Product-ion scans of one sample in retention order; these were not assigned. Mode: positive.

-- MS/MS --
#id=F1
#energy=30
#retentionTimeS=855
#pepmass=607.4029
m/z|Abundance
383.1405|9
439.2029|39
495.2652|100
496.2688|7
551.3281|28

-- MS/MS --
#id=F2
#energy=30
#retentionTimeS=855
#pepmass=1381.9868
m/z|Abundance
332.4801|7
577.5190|100
578.5223|81
884.6832|8

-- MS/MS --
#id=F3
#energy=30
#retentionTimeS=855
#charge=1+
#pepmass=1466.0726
m/z|Abundance
184.0732|100
441.1545|19
709.9831|21
1164.1979|26
1316.8721|22

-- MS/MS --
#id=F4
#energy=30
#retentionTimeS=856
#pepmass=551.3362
m/z|Abundance
327.0777|6
383.1406|27
439.2031|66
440.2067|4
495.2654|100
496.2686|8
551.3286|7

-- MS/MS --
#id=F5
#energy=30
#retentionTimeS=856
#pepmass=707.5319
m/z|Abundance
439.2028|15
440.2068|7
495.2657|100
496.2691|59
551.3283|90
552.3315|68
553.3354|4
607.3911|68
608.3940|54
663.4535|26
664.4568|24

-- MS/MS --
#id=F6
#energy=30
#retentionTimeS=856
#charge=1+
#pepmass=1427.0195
m/z|Abundance
175.8977|100
206.1541|89
534.8875|89
547.1741|93
632.7372|88

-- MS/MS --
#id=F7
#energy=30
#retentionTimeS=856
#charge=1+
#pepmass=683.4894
m/z|Abundance
440.2054|15
441.2127|8
495.2694|7
496.2697|50
497.2711|100
498.2751|82
552.3328|18
553.3364|97
554.3369|99
609.3960|49
610.3999|90
665.4697|9
666.4638|47

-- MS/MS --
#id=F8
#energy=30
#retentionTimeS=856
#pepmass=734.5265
m/z|Abundance
90.0334|70
159.0627|59
184.0728|100
421.6509|70
565.5236|79
605.5583|80

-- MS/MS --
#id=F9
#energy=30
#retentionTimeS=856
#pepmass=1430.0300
m/z|Abundance
195.9525|39
341.3096|45
481.2692|46
627.5314|100
685.4393|41
742.8103|46

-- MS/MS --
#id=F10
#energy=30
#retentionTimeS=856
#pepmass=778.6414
m/z|Abundance
116.1431|20
184.0731|100
185.0765|35
186.0777|23
187.0807|4

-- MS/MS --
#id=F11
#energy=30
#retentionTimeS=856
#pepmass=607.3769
m/z|Abundance
383.1405|10
439.2031|38
495.2654|100
496.2689|4
551.3283|27

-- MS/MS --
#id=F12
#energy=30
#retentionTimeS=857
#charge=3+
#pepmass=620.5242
m/z|Abundance
184.0730|96
299.2610|81
325.2751|100
335.2608|68
595.8926|58
1027.7191|61
1258.1324|73
1338.6176|63

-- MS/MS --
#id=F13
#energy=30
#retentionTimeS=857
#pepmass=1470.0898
m/z|Abundance
262.4980|11
577.5179|91
611.5398|100

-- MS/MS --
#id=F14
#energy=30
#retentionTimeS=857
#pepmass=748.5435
m/z|Abundance
86.0964|5
184.0732|100

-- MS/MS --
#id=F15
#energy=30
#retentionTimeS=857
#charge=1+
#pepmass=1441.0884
m/z|Abundance
184.0732|87
284.1814|53
377.1872|62
391.3420|52
410.6558|60
728.6437|58
779.3911|100

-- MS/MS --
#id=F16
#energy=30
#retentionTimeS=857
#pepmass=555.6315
m/z|Abundance
89.0607|56
133.0861|100
374.9815|62
386.1495|70
419.6572|57

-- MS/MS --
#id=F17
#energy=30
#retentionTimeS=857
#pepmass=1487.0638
m/z|Abundance
184.0732|84
577.5212|100
578.5248|53
627.5341|79
628.5391|61
697.1256|31
815.6981|37

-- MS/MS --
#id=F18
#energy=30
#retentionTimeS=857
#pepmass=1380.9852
m/z|Abundance
148.9095|4
577.5189|100
578.5205|10

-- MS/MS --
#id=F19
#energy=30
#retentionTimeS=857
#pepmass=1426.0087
m/z|Abundance
195.9234|84
482.3274|86
698.5779|100
766.4430|88

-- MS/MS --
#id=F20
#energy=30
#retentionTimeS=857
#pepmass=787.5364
m/z|Abundance
184.0731|100
185.0766|10

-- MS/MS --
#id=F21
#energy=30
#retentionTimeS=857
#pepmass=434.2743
m/z|Abundance
55.7654|92
80.4936|100
99.0866|97

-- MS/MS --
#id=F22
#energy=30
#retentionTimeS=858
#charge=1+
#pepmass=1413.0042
m/z|Abundance
165.5136|100
488.0565|98

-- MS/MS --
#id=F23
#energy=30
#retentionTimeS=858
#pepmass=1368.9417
m/z|Abundance
495.2662|69
551.3240|86
607.3928|100
663.4557|91

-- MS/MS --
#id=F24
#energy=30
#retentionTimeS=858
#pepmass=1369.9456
m/z|Abundance
439.2000|7
495.2654|64
551.3292|91
607.2682|6
607.3908|100
663.4543|82

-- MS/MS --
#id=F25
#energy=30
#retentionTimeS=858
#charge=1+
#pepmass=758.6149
m/z|Abundance
184.0731|100
238.2527|7
250.2529|39
560.5393|10
578.5501|5

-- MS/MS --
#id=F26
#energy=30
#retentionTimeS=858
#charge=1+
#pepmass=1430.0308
m/z|Abundance
344.4221|88
359.7863|81
387.4720|93
550.4153|100
785.4666|85

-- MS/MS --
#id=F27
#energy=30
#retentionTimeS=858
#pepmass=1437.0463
m/z|Abundance
149.8702|16
184.0728|89
216.0859|14
577.5239|100
578.5249|51
582.4001|15
801.1187|16

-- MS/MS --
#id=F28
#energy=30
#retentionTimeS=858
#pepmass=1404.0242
m/z|Abundance
216.1235|100
340.3200|97
440.3641|87
452.1100|81
457.0677|87
653.7296|93

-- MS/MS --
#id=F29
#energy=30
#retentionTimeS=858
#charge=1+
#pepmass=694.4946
m/z|Abundance
162.8473|16
199.7658|17
347.8743|17
495.2664|74
551.3299|100
565.9353|20
607.3958|76
635.0402|17
663.4492|32

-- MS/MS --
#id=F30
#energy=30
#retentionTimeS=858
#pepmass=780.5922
m/z|Abundance
118.1224|100

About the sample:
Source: Caenorhabditis elegans
Acquired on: Thermo Orbitrap ID-X Tribrid
Time: day 1 adult
Medium: NGM plates with OP50, 51 mM NaCl
Genotype: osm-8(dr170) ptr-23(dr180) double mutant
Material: whole worms (day 1 adults)
Method: positive mode lipidomics, C18
Run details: sample source: C.Elegans tissue
Study: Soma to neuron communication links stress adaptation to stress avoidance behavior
